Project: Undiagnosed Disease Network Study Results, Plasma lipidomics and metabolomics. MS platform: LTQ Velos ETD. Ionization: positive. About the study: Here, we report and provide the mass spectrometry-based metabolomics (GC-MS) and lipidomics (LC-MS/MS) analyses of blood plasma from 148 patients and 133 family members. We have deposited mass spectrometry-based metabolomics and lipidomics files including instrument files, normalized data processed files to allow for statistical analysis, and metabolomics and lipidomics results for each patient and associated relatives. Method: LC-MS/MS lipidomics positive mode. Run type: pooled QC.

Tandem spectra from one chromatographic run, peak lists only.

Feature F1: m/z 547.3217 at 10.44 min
strong (>30%): 529.5363 530.3970 528.7123
medium (5-30%): 487.3670 417.3546 489.3305 511.4904 512.4252 459.3855 447.2994 473.3356 433.3386 486.6850 501.4707

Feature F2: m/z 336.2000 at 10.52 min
strong (>30%): 318.1947 319.2329
medium (5-30%): 290.2237 301.2325 123.0995 300.3588 292.1478 248.2264 164.1398 155.1631 222.0424 278.0435 111.0655 240.2470

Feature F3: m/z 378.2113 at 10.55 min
strong (>30%): 360.2427 361.2146 99.0351 115.0285 157.0157 248.1411 97.0494
medium (5-30%): 113.0697 318.0897 101.0966 111.1159 140.9889 343.2064 359.3731

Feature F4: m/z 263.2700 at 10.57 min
strong (>30%): 132.1382
medium (5-30%): 104.9920 245.1533 245.2262
weak (<5%): 245.1165 123.0803 137.0959 217.1585 203.1067 109.1010 227.1437 217.1219 245.1896

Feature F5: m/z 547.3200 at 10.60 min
strong (>30%): 529.4667 530.4034
medium (5-30%): 528.6232 487.2591 417.3341 489.3378 512.3528 511.4286 459.3786 538.2471 488.3646 473.2633 443.3264
weak (<5%): 433.3178

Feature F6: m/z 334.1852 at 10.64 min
strong (>30%): 317.2764 316.1976
medium (5-30%): 299.1724 115.0190 169.1197 113.0923 171.0720 101.1067 149.1572 99.0757 157.1618 123.0819 298.1590 111.0899

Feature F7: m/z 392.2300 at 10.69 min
strong (>30%): 375.1759 374.3317 113.0992 280.1712 149.0407 157.0116
medium (5-30%): 357.2646 99.0632 279.1938 150.0143 332.2365 97.1051 262.1902 115.0549

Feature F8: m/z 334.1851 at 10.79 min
strong (>30%): 317.1526 316.2455 171.1970 101.0301
medium (5-30%): 97.0792 169.1811 299.2660 156.9592 123.1071 115.0691 148.9757 113.1436 99.1177 274.1691

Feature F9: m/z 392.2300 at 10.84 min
strong (>30%): 374.2600 375.2720 149.0623 280.2378 113.0287 373.3270 99.0993
medium (5-30%): 357.2149 279.2118 332.2959 97.0708 157.1099 262.1393 149.9903

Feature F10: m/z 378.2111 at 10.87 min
strong (>30%): 360.3098 361.1967 99.0456 97.0694 157.0789 115.0622 318.2253 248.2366 113.0219
medium (5-30%): 123.1498 111.1414 101.0749 141.1439 95.0980

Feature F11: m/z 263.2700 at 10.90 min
strong (>30%): 132.1380
medium (5-30%): 104.9919 245.1527 245.2258
weak (<5%): 245.1165 217.1582 203.1062 123.0800 137.0959 217.1217 221.1165 245.1894 95.0852 121.1008

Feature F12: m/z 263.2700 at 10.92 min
strong (>30%): 132.1383
medium (5-30%): 245.1886
weak (<5%): 203.1674 146.1790 123.1205 217.2388 246.0733 205.1215

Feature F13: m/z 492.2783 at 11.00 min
strong (>30%): 474.3561 475.2456
medium (5-30%): 473.5081 362.2104 432.3565 123.1087 457.2224 447.4788 111.0995 157.1353 483.5680 113.0242 418.1392 415.3585

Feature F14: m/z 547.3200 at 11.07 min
strong (>30%): 529.4998
medium (5-30%): 528.5912 530.3410 487.3146 417.2460 489.2017 512.3900 511.3130 459.2579 538.6100 501.4047
weak (<5%): 447.3158 503.6021 515.5195

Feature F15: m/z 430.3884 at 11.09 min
strong (>30%): 311.3397
medium (5-30%): 413.2328
weak (<5%): 412.2468 395.2202

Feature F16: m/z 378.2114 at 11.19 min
strong (>30%): 360.2961 361.2059 248.1823 99.1203 115.1269 157.1492 113.0457 318.1568 123.1243 141.0710 359.3524 111.0567
medium (5-30%): 343.2346 231.1880

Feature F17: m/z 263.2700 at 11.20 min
strong (>30%): 132.1380
medium (5-30%): 245.1529
weak (<5%): 104.9920 245.2257 245.1163 217.1586 203.1060 245.1895 123.0801 137.0957 217.1216 109.1009 146.1537 205.0847

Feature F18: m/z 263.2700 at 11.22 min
strong (>30%): 132.1623
medium (5-30%): 245.1737
weak (<5%): 146.1583 203.1927 217.2104

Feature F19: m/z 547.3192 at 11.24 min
strong (>30%): 529.4913 530.3547 528.5938
medium (5-30%): 417.3384 487.2408 459.2451 489.3307 503.3711 511.3846 512.3804 485.4573 473.2439 471.4106 447.3268

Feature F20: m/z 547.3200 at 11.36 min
strong (>30%): 529.4706 530.3727 528.5776
medium (5-30%): 417.2091 487.4237 489.4181 503.4390 511.7319 459.3968 512.4380 458.7572 473.3769 357.2094 485.4526

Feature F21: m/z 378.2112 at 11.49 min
strong (>30%): 361.1901 360.3101 99.0658 115.0720 113.0533 343.2610 157.1122 248.2602 141.0508 123.1212 111.0923
medium (5-30%): 318.2708 155.1479 342.2527

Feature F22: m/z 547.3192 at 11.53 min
strong (>30%): 529.4938 530.3640
medium (5-30%): 487.3473 528.6684 417.2078 489.4538 501.2603 511.3595 512.3367 503.4071 502.4226 485.5292 538.6210 459.4543

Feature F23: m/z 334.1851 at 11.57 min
strong (>30%): 317.1631 316.2493
medium (5-30%): 169.0883 99.0879 115.1520 149.1203 109.1414 167.0926 171.0612 123.1646 157.1784 274.2252 299.2443 155.1844

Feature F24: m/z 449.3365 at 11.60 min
strong (>30%): 431.3676 389.2156
medium (5-30%): 432.2726 361.2899 391.2379 335.1833 413.3826 319.3120 403.4293 349.2877 387.3577 405.3817 277.2133 279.0993

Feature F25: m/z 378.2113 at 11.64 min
strong (>30%): 360.1588 361.2069 115.0990 99.0373 248.0511
medium (5-30%): 97.0837 157.0366 113.0978 318.1467 141.1674 123.0172 343.2399 290.2721 111.1414

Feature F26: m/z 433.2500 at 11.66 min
strong (>30%): 415.3529 416.2349
medium (5-30%): 373.0760 387.2545 398.1788 375.3256 345.0636 397.3444 313.2788 389.2760 322.9417 321.1518 275.1785 319.1535

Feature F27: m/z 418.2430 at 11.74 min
strong (>30%): 401.2685 402.2078
medium (5-30%): 363.3189 359.1965 383.2384 361.2520 384.2512 275.2804 331.2548 373.3201 195.2032 319.2483 289.2550 345.2336

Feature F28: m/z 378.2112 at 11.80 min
strong (>30%): 360.2747 361.1913 157.1130 115.1373 99.1209
medium (5-30%): 248.1977 113.1395 141.1483 111.0337 101.1021 318.2285 123.1266 290.2759 359.4101

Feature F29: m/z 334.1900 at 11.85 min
strong (>30%): 317.1836 316.2284 101.0852
medium (5-30%): 171.1299 97.1157 157.1652 115.0928 99.1057 113.1069 169.1156 149.1089 215.2630 299.1515 122.9946

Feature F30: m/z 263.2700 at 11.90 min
strong (>30%): 132.1381
medium (5-30%): 104.9920 245.1529
weak (<5%): 245.1166 123.0801 245.2257 245.1895 217.1590 217.1225 203.1064 109.1009 137.0959 205.0849

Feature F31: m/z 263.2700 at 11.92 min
strong (>30%): 132.1319
medium (5-30%): 245.1791
weak (<5%): 146.1186 203.1102 227.1505

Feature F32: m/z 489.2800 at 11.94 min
strong (>30%): 335.1158 317.1055
medium (5-30%): 204.9805 222.9911 471.4203 353.1275 265.0013 377.1254 291.1268
weak (<5%): 133.0856 109.1004 99.0434 255.1186 97.0643

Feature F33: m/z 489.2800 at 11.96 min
strong (>30%): 471.3809 377.0352 317.0737 480.7671 472.2897
medium (5-30%): 429.2271 453.2529 401.2106 431.4068 335.2334 443.2918 470.5149 264.9418 454.2472

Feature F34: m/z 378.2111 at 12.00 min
strong (>30%): 360.3857 361.2937 98.9876 248.1293
medium (5-30%): 318.1355 115.1001 157.0753 113.1449 123.1179 110.9736 141.0567 342.3319 101.1001 231.1165

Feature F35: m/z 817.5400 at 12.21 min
strong (>30%): 632.2686 576.2399
medium (5-30%): 688.3043 219.1416
weak (<5%): 632.9094

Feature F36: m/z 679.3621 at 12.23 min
strong (>30%): 661.5876 662.5389 619.4427 549.3950 621.4019
medium (5-30%): 660.8268 591.2801 605.4138 475.3266 479.2862 635.0547 365.3147 565.4041 643.3842

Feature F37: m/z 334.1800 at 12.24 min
strong (>30%): 316.2646 317.2726
medium (5-30%): 171.1849 97.0948 169.1592 113.1384 115.1359 99.1275 299.2349 167.1058 157.1491 187.2032 215.1130 109.1221

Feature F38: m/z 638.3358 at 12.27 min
strong (>30%): 621.3681 582.2894
medium (5-30%): 620.5565 508.3724 629.7842 578.3599 283.2730 580.4233
weak (<5%): 311.3463 581.3597 579.2329 622.1231 520.4517 517.1656

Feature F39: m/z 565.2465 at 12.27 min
strong (>30%): 104.1067 509.1848
medium (5-30%): 223.0516 279.1142 453.1220 184.0731 565.2468 271.2052 215.1427 335.1766 377.0914
weak (<5%): 159.0799 105.1099 397.0601

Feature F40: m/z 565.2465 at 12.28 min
strong (>30%): 509.1963
medium (5-30%): 335.2025 271.2252 453.1176 279.0813
weak (<5%): 241.2230 547.4009 215.1537

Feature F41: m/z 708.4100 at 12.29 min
strong (>30%): 690.2939 691.5439 673.4091 578.3269 621.3928 648.4496 650.4911
medium (5-30%): 663.6519 550.3765 647.7440 520.2610 295.1256 607.5828 620.4203

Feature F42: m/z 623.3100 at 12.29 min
strong (>30%): 623.3154 434.1566 433.1533
medium (5-30%): 435.1592 244.9969 147.1167 378.0944 377.0906
weak (<5%): 148.1201 295.1089 296.1118 321.0280 566.2501 189.1635

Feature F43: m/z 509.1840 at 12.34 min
strong (>30%): 453.1147
medium (5-30%): 223.0309 279.1184
weak (<5%): 397.1572 491.3279 460.1423 453.7873

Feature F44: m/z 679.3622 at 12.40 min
strong (>30%): 661.4217 662.6115 621.5166 619.5482
medium (5-30%): 549.3937 635.1461 591.4768 618.9063 579.5616 365.2693 435.3372 623.6038 437.2136 633.5211

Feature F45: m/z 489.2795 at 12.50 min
strong (>30%): 471.3994 472.3679 480.8218
medium (5-30%): 377.1168 317.1057 470.5731 453.3634 431.3221 401.2372 429.3046 415.3163 427.3275 443.3951 335.1530

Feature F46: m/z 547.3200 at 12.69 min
strong (>30%): 529.4821 530.4178 528.5021
medium (5-30%): 487.3250 417.3333 489.2782 459.3527 511.4133 512.3511 503.2724 501.4036 265.1899
weak (<5%): 515.4254 485.4532

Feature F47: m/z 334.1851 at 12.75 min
strong (>30%): 317.1177 316.1883 157.0594 97.1202 101.1230
medium (5-30%): 171.1223 169.2075 149.1364 115.1059 299.2357 123.1215 167.0681 274.2444 215.2553

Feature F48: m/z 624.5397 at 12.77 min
strong (>30%): 467.3203 327.1950
medium (5-30%): 607.5021 273.1604 221.1651 177.1996 606.6247 133.0698
weak (<5%): 283.1788 265.1664 239.1323 423.2967 141.1040 229.1960

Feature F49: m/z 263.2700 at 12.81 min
strong (>30%): 132.1380
medium (5-30%): 104.9920 245.1525
weak (<5%): 245.2254 245.1163 217.1582 203.1063 137.0963 123.0798 109.1009 146.1536 123.1165

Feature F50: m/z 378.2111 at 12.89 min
strong (>30%): 360.3291 361.1671 115.0661 157.1364 99.1216 97.0912 123.1576 248.2809
medium (5-30%): 113.0766 141.1245 111.0883 101.0689 318.1952 311.2982

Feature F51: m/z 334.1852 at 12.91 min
strong (>30%): 317.1297 316.2491 97.1035 101.1339
medium (5-30%): 171.1438 169.0957 149.1419 113.0831 157.1308 115.0741 299.1578 123.1353 204.2109 298.2354

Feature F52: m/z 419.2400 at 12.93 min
strong (>30%): 401.3349 275.0775 127.0972 293.1393
medium (5-30%): 359.2433 402.2617 363.2291 361.2338 331.2756 383.3242 373.3605 375.3568 123.1246 305.2105

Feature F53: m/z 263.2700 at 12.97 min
strong (>30%): 132.1380
medium (5-30%): 104.9919 245.1529
weak (<5%): 245.2254 245.1166 217.1582 123.0800 203.1064 217.1219 109.1008 137.0955 245.1891 146.1540

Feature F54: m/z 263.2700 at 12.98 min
strong (>30%): 132.0659
medium (5-30%): 245.1725
weak (<5%): 146.1490 217.1904 203.1060 205.1470

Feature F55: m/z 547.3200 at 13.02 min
strong (>30%): 529.4487 530.3546
medium (5-30%): 528.4099 417.2473 487.3512 459.4042 489.4256 512.2557 511.4408 488.6867 503.4131 443.3130 359.3553
weak (<5%): 447.3722

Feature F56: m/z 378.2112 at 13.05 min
strong (>30%): 360.2806 361.1982 99.0422 115.1250 97.0783 157.0300
medium (5-30%): 248.1259 318.2091 113.0945 123.0337 141.1645 101.0459 342.2328 109.1502

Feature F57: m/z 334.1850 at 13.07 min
strong (>30%): 317.2105 316.1810 169.0302
medium (5-30%): 101.0035 97.0935 113.0510 171.1154 109.0571 299.1816 115.1017 149.0404 215.1661 157.0791 167.0569

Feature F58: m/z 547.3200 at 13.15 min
strong (>30%): 529.4947 530.4036
medium (5-30%): 528.5237 417.1616 489.2256 487.3393 459.3289 511.4854 473.3718 431.3175 538.9518 485.5651 536.4765 512.3632

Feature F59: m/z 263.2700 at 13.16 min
strong (>30%): 132.1380
medium (5-30%): 104.9920 245.1528
weak (<5%): 245.2255 245.1166 123.0802 203.1063 217.1584 137.0957 109.1007 121.1009

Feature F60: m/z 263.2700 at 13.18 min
strong (>30%): 132.1500
medium (5-30%): 245.1632

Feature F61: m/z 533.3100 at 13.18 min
strong (>30%): 133.0855 533.3091 123.0804 515.4440 97.0645 95.0851 255.1208 307.2640 123.0412 181.0831 99.0446 109.1011 177.1133 311.1471

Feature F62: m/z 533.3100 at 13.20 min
strong (>30%): 515.3380 524.8958
medium (5-30%): 516.2773 473.3016 403.2080 475.3911 497.3563 445.2942 498.4034 459.3014 419.2906 487.4966 489.4659 457.4264

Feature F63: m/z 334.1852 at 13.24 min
strong (>30%): 317.2003 316.2466 171.1064 109.0593
medium (5-30%): 115.1540 97.0468 101.0837 299.2115 113.1221 99.0992 123.1541 149.0853 157.0631 169.2072

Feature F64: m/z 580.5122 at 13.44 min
strong (>30%): 423.3181 562.4885 283.1482
medium (5-30%): 563.4516 184.0840 177.1141 273.1886
weak (<5%): 133.0245 561.6357 221.1948

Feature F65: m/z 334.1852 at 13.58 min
strong (>30%): 317.1468 316.1993 171.1359
medium (5-30%): 97.0542 101.0676 157.1289 169.0591 113.1337 215.1922 149.0801 123.1206 111.0967 299.1909 167.1602

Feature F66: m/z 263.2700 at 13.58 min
strong (>30%): 132.1380
medium (5-30%): 104.9919 245.1527
weak (<5%): 245.2259 217.1582 245.1159 123.0801 245.1900 137.0960 109.1007 203.1060 146.1538 205.0849 217.1221

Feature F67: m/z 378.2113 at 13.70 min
strong (>30%): 378.2091 360.2172 99.0456 361.1658 115.0270 97.0591
medium (5-30%): 157.0990 123.0733 248.0689 318.1417 101.1130 113.0936 111.1111 95.0050

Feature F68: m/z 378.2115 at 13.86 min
strong (>30%): 378.2132 360.2457 361.2150
medium (5-30%): 99.0193 157.0516 115.0874 113.0854 141.1576 123.1352 97.1224 318.1485 248.1626 343.2114 111.0961

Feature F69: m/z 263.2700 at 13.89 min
strong (>30%): 132.1380
medium (5-30%): 104.9919 245.1528
weak (<5%): 245.2261 123.0801 245.1166 203.1059 217.1585 245.1891 137.0958 205.1209

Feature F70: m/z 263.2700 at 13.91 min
strong (>30%): 132.1703
medium (5-30%): 245.1763
weak (<5%): 146.1870 217.1522 203.1412

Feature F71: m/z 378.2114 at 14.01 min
strong (>30%): 360.1365 361.1796 115.0476 99.0124 123.0447 157.0838
medium (5-30%): 113.0947 141.1393 97.1298 248.2550 101.1223 111.0373 155.0537 139.1294

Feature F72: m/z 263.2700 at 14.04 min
strong (>30%): 132.1381
medium (5-30%): 104.9920 245.1531
weak (<5%): 245.2259 245.1167 217.1584 203.1063 137.0961 109.1007 245.1900 123.0801 123.1166

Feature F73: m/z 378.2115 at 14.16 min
strong (>30%): 378.2149 360.2829 361.0912
medium (5-30%): 248.1936 157.0742 115.1154 97.1080 99.0238 111.0512 112.9503 101.0303 318.1422 123.0532 141.0676

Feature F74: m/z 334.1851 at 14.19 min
strong (>30%): 317.1591 316.3152 101.1266 169.1242 97.1080
medium (5-30%): 99.1223 171.1062 113.0582 215.1777 149.0344 274.2057 157.0924 257.2111 109.1421

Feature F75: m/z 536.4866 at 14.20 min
strong (>30%): 379.3014 519.3780 239.1415
weak (<5%): 133.0661 273.1854

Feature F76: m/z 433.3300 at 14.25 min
strong (>30%): 141.1028 289.0910 275.0665 127.1000 415.3498 416.2672 307.3123 293.1401
medium (5-30%): 99.0642 149.0649 414.6777 375.2048 320.9616 373.2050

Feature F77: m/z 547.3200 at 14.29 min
strong (>30%): 529.5313 530.4795 528.5782
medium (5-30%): 487.3469 417.1790 512.1996 489.3264 511.2512 262.2791 459.2628 503.4248 501.3817 515.5240 471.4558

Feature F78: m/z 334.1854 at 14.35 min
strong (>30%): 317.2644 316.2549 97.1311 101.1195 215.1688
medium (5-30%): 113.1296 157.1270 115.1236 171.2088 169.0802 299.2078 274.2384 123.1231 111.0741

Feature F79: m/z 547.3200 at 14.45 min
strong (>30%): 529.4436 528.5361 530.3477
medium (5-30%): 262.2257 417.1440 459.2457 489.3568 487.3168 511.4305 503.4000 485.4555 473.2998 501.4380 471.4646

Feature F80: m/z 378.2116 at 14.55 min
strong (>30%): 360.3563 361.2685 99.0938 115.1065 157.1114 97.0464 248.2186 113.0557 123.0599
medium (5-30%): 101.1344 141.0713 111.1139 359.3731 342.2571

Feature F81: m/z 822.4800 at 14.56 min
strong (>30%): 604.3804 766.5082
medium (5-30%): 804.6327 763.6938 762.6434 692.4774 803.8380 805.4732 761.6353 386.1727
weak (<5%): 662.5596 548.3742 786.2953 518.4730

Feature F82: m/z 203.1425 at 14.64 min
strong (>30%): 143.0396 161.1858 175.1707 142.1512
medium (5-30%): 147.0365 145.0718 159.1608 133.0545 157.1762 131.0533 161.9937 129.1168 119.1003 121.1238

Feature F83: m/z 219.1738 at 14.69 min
strong (>30%): 219.1777
medium (5-30%): 201.1552 203.2404 159.1211 191.2031 173.1175 161.0388
weak (<5%): 135.1615 163.1068 149.1161 123.1519 113.1430 151.0743 121.1520

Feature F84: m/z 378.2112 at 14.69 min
strong (>30%): 378.2141 360.1784 361.1463 99.0228 157.0303
medium (5-30%): 115.0370 112.9721 97.0644 123.1564 141.0927 248.1844 343.1325 318.2281 111.1290

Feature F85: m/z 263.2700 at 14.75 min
strong (>30%): 132.1380
medium (5-30%): 104.9920 245.1527
weak (<5%): 245.1164 245.2263 123.0803 217.1577 245.1898 137.0958

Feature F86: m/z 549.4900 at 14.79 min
strong (>30%): 531.4716
medium (5-30%): 530.5087 489.3737 237.2977 532.3892 541.0807 491.4029 395.4515 239.2011 461.3419 514.3569 313.2162 419.2685 475.4108

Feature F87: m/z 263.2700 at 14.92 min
strong (>30%): 132.1380
medium (5-30%): 104.9920 245.1526
weak (<5%): 123.0802 245.1168 217.1581 203.1057 245.1895 245.2264 137.0957

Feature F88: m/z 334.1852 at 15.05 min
strong (>30%): 317.2074 316.2239 101.1135
medium (5-30%): 115.1450 299.2145 169.0749 113.0998 171.0485 97.0853 215.2000 149.0300 109.0424 204.1349 167.1702

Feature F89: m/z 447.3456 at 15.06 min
strong (>30%): 141.0844 308.1935 290.1102 289.1120 142.1023 85.0824 307.1380 431.2355 99.0876
medium (5-30%): 430.3559 413.2384 169.1373 86.1095 318.1857

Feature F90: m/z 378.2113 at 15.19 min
strong (>30%): 360.2542 361.2807 99.0311 115.0754 97.0881 248.2748 141.0879 157.1839 101.0198 111.1352 113.0891 123.0967
medium (5-30%): 359.3376 318.3572

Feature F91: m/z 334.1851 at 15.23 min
strong (>30%): 316.2054 317.2390 101.0700 171.2151 169.1393
medium (5-30%): 115.1342 97.0587 167.0779 113.0960 215.1586 299.1551 157.1822 204.1024 130.9982
